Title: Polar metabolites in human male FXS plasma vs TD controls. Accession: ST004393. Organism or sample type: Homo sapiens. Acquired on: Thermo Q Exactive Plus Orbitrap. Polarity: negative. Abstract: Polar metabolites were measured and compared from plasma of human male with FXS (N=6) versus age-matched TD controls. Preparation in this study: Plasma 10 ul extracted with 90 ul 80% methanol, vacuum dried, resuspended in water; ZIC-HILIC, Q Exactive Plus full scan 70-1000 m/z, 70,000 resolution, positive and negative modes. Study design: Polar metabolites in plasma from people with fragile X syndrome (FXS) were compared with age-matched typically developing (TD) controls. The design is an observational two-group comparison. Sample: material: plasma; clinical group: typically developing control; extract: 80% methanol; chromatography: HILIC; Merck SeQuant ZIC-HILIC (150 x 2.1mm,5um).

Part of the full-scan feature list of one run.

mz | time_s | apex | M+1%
108.901 | 454 | 7.9e4 | -
157.086 | 454 | 7.8e4 | -
132.037 | 454 | 7.8e4 | -
270.798 | 454 | 7.0e4 | -
290.088 | 456 | 7.7e5 | 11
130.050 | 456 | 5.6e5 | -
73.028 | 456 | 5.4e5 | -
129.031 | 456 | 4.8e5 | -
326.065 | 456 | 2.4e5 | 10
206.103 | 456 | 1.6e5 | -
236.077 | 456 | 1.3e5 | -
187.097 | 456 | 1.3e5 | -
121.032 | 456 | 9.4e4 | -
250.093 | 456 | 7.5e5 | 12
275.054 | 456 | 1.1e5 | -
132.867 | 457 | 8.3e5 | -
134.894 | 457 | 7.0e5 | -
160.060 | 457 | 4.7e5 | -
134.864 | 457 | 3.9e5 | -
191.019 | 457 | 3.5e5 | -
142.050 | 457 | 3.4e5 | -
145.013 | 457 | 2.4e5 | -
169.833 | 457 | 2.1e5 | -
82.945 | 457 | 2.0e5 | -
136.862 | 457 | 2.0e5 | -
84.942 | 457 | 1.3e5 | -
318.010 | 457 | 1.3e5 | -
103.002 | 457 | 1.3e5 | -
371.137 | 457 | 1.2e5 | 9
140.034 | 457 | 1.1e5 | -
103.998 | 457 | 9.8e4 | -
166.017 | 457 | 8.9e4 | -
155.045 | 457 | 7.3e4 | -
231.135 | 457 | 7.1e4 | -
258.982 | 457 | 5.2e5 | 2
319.007 | 457 | 4.3e5 | 14
369.121 | 457 | 3.9e5 | 16
96.976 | 459 | 7.8e5 | -
199.804 | 459 | 7.1e5 | -
217.036 | 459 | 5.1e5 | -
164.835 | 459 | 3.0e5 | -
201.801 | 459 | 1.9e5 | -
138.019 | 459 | 1.9e5 | -
232.083 | 459 | 1.8e5 | -
167.836 | 459 | 1.4e5 | -
368.125 | 459 | 1.3e5 | -
94.991 | 459 | 1.1e5 | -
148.051 | 460 | 7.9e5 | -
118.040 | 460 | 7.9e5 | -
133.050 | 460 | 7.4e5 | -
122.035 | 460 | 6.7e5 | -
92.024 | 460 | 6.6e5 | -
120.056 | 460 | 6.5e5 | -
159.067 | 460 | 5.7e5 | -
93.033 | 460 | 5.3e5 | -
124.050 | 460 | 4.6e5 | -
111.019 | 460 | 4.2e5 | -
189.077 | 460 | 4.2e5 | -
147.067 | 460 | 4.2e5 | -
172.062 | 460 | 3.7e5 | -
173.082 | 460 | 3.5e5 | -
214.073 | 460 | 2.9e5 | -
160.051 | 460 | 2.6e5 | -
177.077 | 460 | 2.3e5 | -
138.066 | 460 | 2.0e5 | -
201.077 | 460 | 1.9e5 | -
185.082 | 460 | 1.8e5 | -
120.019 | 460 | 1.6e5 | -
161.082 | 460 | 1.5e5 | -
150.030 | 460 | 1.5e5 | -
174.066 | 460 | 1.5e5 | -
212.094 | 460 | 1.4e5 | -
119.060 | 460 | 1.4e5 | -
169.051 | 460 | 1.3e5 | -
152.046 | 460 | 1.3e5 | -
158.035 | 460 | 1.3e5 | -
95.012 | 460 | 1.3e5 | -
204.088 | 460 | 1.2e5 | -
215.056 | 460 | 1.1e5 | -
158.846 | 460 | 9.8e4 | -
218.104 | 460 | 8.6e4 | -
336.960 | 460 | 7.3e4 | -
220.083 | 460 | 7.2e4 | -
121.040 | 461 | 6.5e5 | -
210.078 | 461 | 2.6e5 | -
188.057 | 461 | 1.5e5 | -
200.057 | 461 | 1.2e5 | -
203.057 | 461 | 9.6e4 | -
142.040 | 461 | 9.1e4 | -
215.135 | 461 | 9.0e4 | -
338.957 | 461 | 7.3e4 | -
255.822 | 463 | 6.1e5 | -
257.819 | 463 | 6.0e5 | -
74.992 | 463 | 9.0e4 | -
259.816 | 463 | 1.8e5 | -
96.976 | 464 | 7.5e5 | -
144.066 | 464 | 4.9e5 | -
275.000 | 464 | 2.6e5 | -
257.033 | 464 | 1.5e5 | -
176.009 | 464 | 1.1e5 | -
276.997 | 464 | 8.9e4 | -
370.987 | 464 | 8.8e4 | -
93.033 | 466 | 5.4e5 | -
82.040 | 466 | 3.9e5 | -
108.019 | 466 | 3.9e5 | -
239.023 | 466 | 2.2e5 | -
212.020 | 466 | 2.1e5 | -
114.018 | 466 | 1.5e5 | -
127.039 | 466 | 1.4e5 | -
97.039 | 466 | 1.3e5 | -
96.008 | 466 | 1.2e5 | -
148.014 | 466 | 1.1e5 | -
158.071 | 466 | 9.8e4 | -
123.901 | 466 | 8.8e4 | -
167.057 | 466 | 8.1e4 | -
155.045 | 466 | 8.1e4 | -
324.130 | 466 | 8.2e4 | -
81.044 | 467 | 4.5e5 | -
308.099 | 467 | 4.0e5 | -
110.035 | 467 | 3.6e5 | -
110.071 | 467 | 3.2e5 | -
193.072 | 467 | 1.5e5 | -
113.034 | 467 | 1.2e5 | -
211.073 | 467 | 1.0e5 | -
154.086 | 467 | 1.0e5 | -
194.905 | 467 | 9.7e4 | -
137.939 | 467 | 9.1e4 | -
185.111 | 467 | 9.0e4 | -
200.053 | 467 | 8.8e4 | -
259.091 | 467 | 8.1e4 | -
295.102 | 469 | 1.7e5 | 9
146.024 | 469 | 1.0e5 | -
233.043 | 469 | 7.9e4 | -
165.066 | 469 | 7.1e4 | -
133.051 | 470 | 6.4e5 | -
95.024 | 470 | 3.8e5 | -
299.118 | 470 | 3.8e5 | 12
205.071 | 470 | 2.8e5 | -
99.019 | 470 | 2.4e5 | -
72.008 | 470 | 2.4e5 | -
200.093 | 470 | 1.7e5 | -
138.030 | 470 | 1.6e5 | -
191.093 | 470 | 8.4e4 | -
170.081 | 470 | 7.9e4 | -
136.051 | 471 | 7.8e5 | -
331.114 | 471 | 7.6e5 | 12
97.028 | 471 | 5.3e5 | -
154.054 | 471 | 3.1e5 | -
133.040 | 471 | 2.5e5 | -
190.073 | 471 | 2.4e5 | -
328.028 | 471 | 2.2e5 | 6
122.063 | 471 | 2.1e5 | -
158.046 | 471 | 2.0e5 | -
292.016 | 471 | 1.6e5 | -
178.061 | 471 | 1.3e5 | -
138.055 | 471 | 1.0e5 | -
412.103 | 471 | 9.8e4 | -
139.021 | 471 | 8.2e4 | -
205.035 | 471 | 7.1e4 | -
130.050 | 473 | 6.9e5 | -
176.043 | 473 | 4.9e5 | -
316.115 | 473 | 2.5e5 | 18
353.090 | 473 | 1.4e5 | -
406.005 | 473 | 1.3e5 | -
157.086 | 473 | 1.2e5 | -
376.082 | 473 | 1.1e5 | -
244.083 | 473 | 1.0e5 | -
394.092 | 473 | 8.6e4 | 27
365.052 | 473 | 8.1e4 | -
197.093 | 473 | 8.1e4 | -
280.095 | 473 | 7.7e4 | -
110.071 | 474 | 6.9e5 | -
196.072 | 474 | 3.7e5 | -
151.039 | 474 | 1.1e5 | -
208.072 | 474 | 8.6e4 | -
157.030 | 474 | 7.3e4 | -
334.126 | 476 | 8.1e5 | 12
155.058 | 476 | 5.0e5 | -
139.983 | 476 | 4.4e5 | -
245.043 | 476 | 2.9e5 | -
110.974 | 476 | 2.0e5 | -
140.071 | 476 | 1.7e5 | -
209.066 | 476 | 1.2e5 | -
194.045 | 476 | 1.1e5 | -
247.040 | 476 | 9.9e4 | -
238.108 | 476 | 9.5e4 | -
227.992 | 476 | 7.5e4 | -
262.039 | 476 | 7.4e4 | -
139.039 | 476 | 7.3e4 | -
91.029 | 477 | 8.4e5 | -
133.050 | 477 | 6.6e5 | -
137.035 | 477 | 6.6e5 | -
108.019 | 477 | 3.8e5 | -
108.055 | 477 | 2.4e5 | -
119.024 | 477 | 2.1e5 | -
229.083 | 477 | 2.0e5 | 7
239.140 | 477 | 1.9e5 | -
147.029 | 477 | 1.9e5 | -
174.954 | 477 | 1.8e5 | -
135.011 | 477 | 1.8e5 | -
